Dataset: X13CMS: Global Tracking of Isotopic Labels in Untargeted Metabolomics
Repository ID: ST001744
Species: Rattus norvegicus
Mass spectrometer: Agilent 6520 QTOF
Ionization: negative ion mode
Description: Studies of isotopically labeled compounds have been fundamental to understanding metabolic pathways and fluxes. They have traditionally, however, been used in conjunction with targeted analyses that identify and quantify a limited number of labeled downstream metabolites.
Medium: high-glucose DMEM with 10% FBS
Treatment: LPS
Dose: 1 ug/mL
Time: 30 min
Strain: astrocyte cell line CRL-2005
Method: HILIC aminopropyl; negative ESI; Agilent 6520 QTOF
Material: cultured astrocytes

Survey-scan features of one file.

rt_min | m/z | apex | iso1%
1.51 | 697.285 | 7.6e5 | 37
1.51 | 695.304 | 9.8e4 | 40
1.51 | 731.271 | 7.2e4 | 44
1.51 | 734.385 | 3.9e4 | 50
1.51 | 447.129 | 3.5e4 | 22
1.51 | 761.405 | 2.2e4 | -
1.51 | 777.400 | 2.0e4 | 62
1.52 | 698.398 | 9.3e4 | 36
1.52 | 714.404 | 8.3e4 | 47
1.52 | 750.381 | 4.0e4 | 45
1.52 | 766.375 | 3.1e4 | 47
1.52 | 762.397 | 1.9e4 | 39
1.52 | 793.395 | 1.7e4 | 61
1.54 | 730.399 | 8.6e4 | 55
1.54 | 746.394 | 6.6e4 | 48
1.54 | 758.430 | 2.2e4 | 54
1.54 | 782.370 | 2.1e4 | 50
1.54 | 524.271 | 1.9e4 | 34
1.54 | 744.407 | 1.3e4 | 62
1.54 | 809.388 | 1.1e4 | 55
1.54 | 671.260 | 1.1e4 | 42
1.55 | 540.265 | 3.3e4 | 32
1.55 | 336.323 | 2.2e4 | 23
1.55 | 790.419 | 1.8e4 | 53
1.55 | 774.425 | 1.7e4 | 49
1.57 | 993.587 | 6.1e4 | 59
1.57 | 157.122 | 4.3e4 | 11
1.57 | 242.174 | 3.1e4 | 17
1.58 | 205.158 | 1.8e5 | 14
1.60 | 343.167 | 5.5e4 | 26
1.60 | 329.044 | 1.2e4 | -
1.62 | 283.262 | 3.9e6 | 21
1.62 | 417.318 | 1.8e6 | 26
1.62 | 715.601 | 4.6e5 | 45
1.62 | 393.274 | 2.9e5 | 23
1.62 | 403.302 | 1.9e5 | 29
1.62 | 44.999 | 6.5e4 | -
1.62 | 613.534 | 3.9e4 | 39
1.62 | 377.302 | 2.3e4 | 25
1.62 | 641.565 | 2.0e4 | 41
1.62 | 34.970 | 1.6e4 | -
1.62 | 45.995 | 1.3e4 | -
1.62 | 887.621 | 1.1e4 | 47
1.63 | 389.287 | 5.8e5 | 22
1.63 | 687.570 | 1.4e5 | 45
1.63 | 375.272 | 5.0e4 | 28
1.63 | 339.229 | 4.6e4 | 24
1.63 | 269.245 | 2.0e4 | -
1.63 | 177.126 | 1.2e4 | -
1.65 | 255.231 | 1.3e6 | 18
1.65 | 365.242 | 3.5e4 | -
1.65 | 197.096 | 2.6e4 | -
1.65 | 659.539 | 2.5e4 | 46
1.65 | 297.241 | 1.8e4 | -
1.65 | 371.277 | 1.7e4 | -
1.65 | 367.240 | 1.5e4 | -
1.66 | 91.030 | 5.4e4 | -
1.66 | 401.322 | 4.3e4 | 27
1.66 | 247.042 | 3.0e4 | -
1.66 | 437.293 | 1.5e4 | -
1.66 | 461.340 | 1.4e4 | -
1.68 | 771.498 | 1.8e5 | 48
1.68 | 149.094 | 7.4e4 | 11
1.68 | 743.465 | 5.8e4 | 50
1.68 | 1049.483 | 2.7e4 | 69
1.68 | 60.018 | 1.5e4 | -
1.69 | 279.121 | 3.9e5 | 16
1.69 | 413.193 | 3.5e5 | 26
1.69 | 473.212 | 2.6e5 | 28
1.69 | 827.392 | 2.4e5 | 54
1.69 | 145.049 | 8.0e4 | 9
1.69 | 60.994 | 5.4e4 | -
1.69 | 115.039 | 3.0e4 | -
1.69 | 373.291 | 2.7e4 | 28
1.69 | 449.169 | 2.7e4 | 28
1.69 | 431.328 | 2.6e4 | 28
1.69 | 85.029 | 2.6e4 | -
1.69 | 459.198 | 2.4e4 | 30
1.69 | 457.183 | 2.0e4 | 33
1.69 | 219.100 | 1.8e4 | -
1.69 | 133.065 | 1.8e4 | -
1.69 | 433.312 | 1.4e4 | -
1.69 | 97.028 | 1.4e4 | -
1.69 | 299.255 | 1.3e4 | -
1.71 | 128.070 | 2.0e4 | -
1.71 | 162.055 | 1.9e4 | -
1.73 | 385.175 | 8.0e4 | 22
1.73 | 445.194 | 2.6e4 | 26
1.73 | 355.165 | 2.2e4 | 24
1.74 | 429.188 | 7.7e4 | 26
1.74 | 149.059 | 4.8e4 | 13
1.74 | 289.101 | 4.8e4 | 20
1.76 | 165.040 | 2.7e4 | -
1.76 | 489.208 | 1.3e4 | -
1.76 | 120.054 | 1.2e4 | -
1.77 | 233.044 | 1.4e5 | -
1.77 | 173.023 | 1.2e5 | -
1.77 | 109.040 | 2.9e4 | 10
1.77 | 122.035 | 2.7e4 | -
1.77 | 136.050 | 1.8e4 | -
1.77 | 123.052 | 1.7e4 | -
1.77 | 219.030 | 1.3e4 | -
1.77 | 134.060 | 1.2e4 | -
1.77 | 135.046 | 1.1e4 | -
1.79 | 145.122 | 3.8e4 | -
1.79 | 106.040 | 2.0e4 | -
1.79 | 842.548 | 1.5e4 | 50
1.79 | 868.565 | 1.3e4 | 49
1.79 | 126.995 | 1.3e4 | -
1.79 | 870.576 | 1.3e4 | 50
1.79 | 866.553 | 1.1e4 | 53
1.80 | 146.024 | 2.8e5 | 9
1.80 | 251.127 | 5.9e4 | -
1.80 | 846.577 | 2.8e4 | 51
1.80 | 209.117 | 2.3e4 | -
1.80 | 844.571 | 1.3e4 | 57
1.80 | 117.048 | 1.2e4 | -
1.82 | 97.040 | 1.4e5 | -
1.82 | 818.549 | 4.1e4 | -
1.82 | 820.558 | 3.5e4 | 43
1.82 | 214.179 | 2.5e4 | -
1.82 | 790.534 | 1.9e4 | -
1.82 | 144.045 | 1.2e4 | -
1.83 | 178.085 | 8.1e4 | -
1.83 | 191.127 | 2.8e4 | -
1.83 | 417.152 | 2.2e4 | -
1.83 | 86.025 | 1.8e4 | -
1.83 | 190.142 | 1.6e4 | -
1.83 | 75.045 | 1.6e4 | -
1.85 | 556.320 | 4.3e5 | 27
1.85 | 297.132 | 4.1e5 | 16
1.85 | 582.337 | 1.6e5 | 31
1.85 | 584.349 | 1.3e5 | 31
1.85 | 554.321 | 9.0e4 | 30
1.85 | 604.320 | 5.4e4 | 35
1.85 | 226.178 | 3.8e4 | -
1.85 | 580.335 | 3.7e4 | -
1.85 | 357.151 | 3.2e4 | 23
1.85 | 409.232 | 3.1e4 | -
1.85 | 590.307 | 3.1e4 | 34
1.85 | 628.322 | 1.9e4 | 36
1.85 | 606.334 | 1.9e4 | 33
1.85 | 542.319 | 1.8e4 | -
1.85 | 149.000 | 1.8e4 | -
1.85 | 435.248 | 1.7e4 | -
1.85 | 570.336 | 1.6e4 | -
1.85 | 630.335 | 1.5e4 | 41
1.85 | 989.646 | 1.5e4 | -
1.85 | 341.277 | 1.3e4 | -
1.85 | 568.339 | 1.3e4 | -
1.85 | 1015.661 | 1.3e4 | -
1.85 | 534.300 | 1.2e4 | 34
1.85 | 761.534 | 1.1e4 | -
1.85 | 616.323 | 1.1e4 | 43
1.85 | 437.263 | 1.0e4 | -
1.87 | 451.323 | 1.9e4 | -
1.87 | 325.181 | 1.3e4 | 25
1.88 | 311.164 | 1.1e4 | 25
1.90 | 281.245 | 3.2e4 | 23
1.90 | 73.030 | 1.8e4 | -
1.90 | 227.198 | 1.5e4 | -
1.91 | 253.215 | 1.7e4 | -
1.91 | 379.248 | 1.4e4 | 29
1.93 | 333.109 | 1.3e4 | -
1.94 | 514.319 | 1.4e4 | 32
1.99 | 91.024 | 2.3e4 | -
2.01 | 351.217 | 1.6e4 | -
2.01 | 103.075 | 1.5e4 | -
2.02 | 176.047 | 2.5e4 | -
2.05 | 172.956 | 1.4e5 | -
2.05 | 173.956 | 1.5e4 | -
2.05 | 338.241 | 1.2e4 | -
2.05 | 473.271 | 1.1e4 | 38
2.07 | 154.946 | 2.3e4 | -
2.07 | 225.159 | 1.8e4 | -
2.08 | 478.287 | 1.3e4 | 33
2.08 | 500.273 | 1.1e4 | 39
2.10 | 313.126 | 2.0e4 | 21
2.12 | 174.954 | 1.5e4 | -
2.15 | 388.151 | 2.0e4 | 28
2.16 | 285.045 | 1.3e4 | -
2.18 | 133.085 | 1.7e4 | -
2.18 | 177.042 | 1.1e4 | -
2.21 | 121.040 | 2.8e5 | 7
2.21 | 41.999 | 2.1e4 | -
2.43 | 134.046 | 4.1e4 | -
2.44 | 125.034 | 1.7e4 | -
2.44 | 296.080 | 1.3e4 | -
2.46 | 140.985 | 4.9e4 | 7
2.46 | 293.176 | 2.5e4 | 21
2.48 | 44.999 | 2.4e5 | 2
2.48 | 403.302 | 1.6e5 | 24
2.48 | 271.083 | 3.6e4 | 17
2.48 | 375.271 | 3.2e4 | 23
2.48 | 257.068 | 2.7e4 | 13
2.48 | 342.085 | 2.7e4 | -
2.48 | 343.133 | 1.3e4 | -
2.49 | 540.320 | 1.6e4 | -
2.54 | 281.105 | 1.7e4 | -
2.54 | 554.337 | 1.4e4 | 31
